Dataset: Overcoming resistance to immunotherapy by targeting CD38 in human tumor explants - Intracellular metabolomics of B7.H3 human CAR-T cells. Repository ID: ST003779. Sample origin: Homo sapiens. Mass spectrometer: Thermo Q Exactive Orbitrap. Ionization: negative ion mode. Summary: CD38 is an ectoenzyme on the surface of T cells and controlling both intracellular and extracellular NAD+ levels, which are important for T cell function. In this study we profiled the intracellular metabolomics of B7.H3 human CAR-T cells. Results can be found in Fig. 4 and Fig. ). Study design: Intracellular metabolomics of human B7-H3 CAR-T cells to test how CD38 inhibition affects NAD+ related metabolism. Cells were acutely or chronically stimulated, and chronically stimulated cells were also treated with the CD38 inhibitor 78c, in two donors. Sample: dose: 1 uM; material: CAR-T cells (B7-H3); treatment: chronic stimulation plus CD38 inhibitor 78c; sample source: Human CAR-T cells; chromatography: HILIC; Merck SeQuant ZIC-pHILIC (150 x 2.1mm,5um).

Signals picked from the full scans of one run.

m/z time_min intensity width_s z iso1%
313.020 8.17 6.3e5 27 1 21
343.979 8.17 5.9e5 15 - -
518.940 8.17 3.1e5 15 - -
375.056 8.17 2.8e5 17 - -
243.061 8.17 2.7e5 22 - -
343.011 8.17 2.3e5 12 - -
353.035 8.17 2.3e5 16 - -
458.041 8.17 2.3e5 12 - -
407.083 8.17 1.9e5 16 - -
354.067 8.17 1.7e5 10 - -
381.048 8.19 6.9e5 14 1 15
380.064 8.19 5.2e5 13 - -
335.026 8.19 4.6e5 8 - -
361.989 8.19 4.1e5 16 - -
346.030 8.19 3.6e5 15 - -
336.989 8.19 3.0e5 16 - -
364.041 8.19 2.9e5 16 - -
433.078 8.19 2.8e5 15 - -
413.019 8.19 2.4e5 13 - -
380.051 8.19 2.1e5 16 - -
374.053 8.19 1.9e5 15 - -
439.966 8.19 1.8e5 14 - -
355.051 8.21 1.1e6 21 1 16
348.037 8.21 1.7e5 13 - -
376.049 8.23 6.4e5 14 1 26
290.087 8.23 2.4e5 10 - -
170.052 8.25 7.5e5 10 - -
477.068 8.25 5.6e5 15 - -
362.041 8.25 5.4e5 17 - -
431.030 8.25 3.1e5 13 - -
399.068 8.25 2.5e5 10 - -
141.019 8.25 1.9e5 12 - -
96.985 8.25 1.8e5 107 - -
95.980 8.27 9.5e5 102 - -
344.030 8.27 6.4e5 14 - -
359.022 8.27 5.0e5 12 - -
321.027 8.27 2.2e5 16 - -
164.038 8.27 2.1e5 12 - -
154.998 8.28 7.7e5 9 - -
428.094 8.28 5.5e5 16 - -
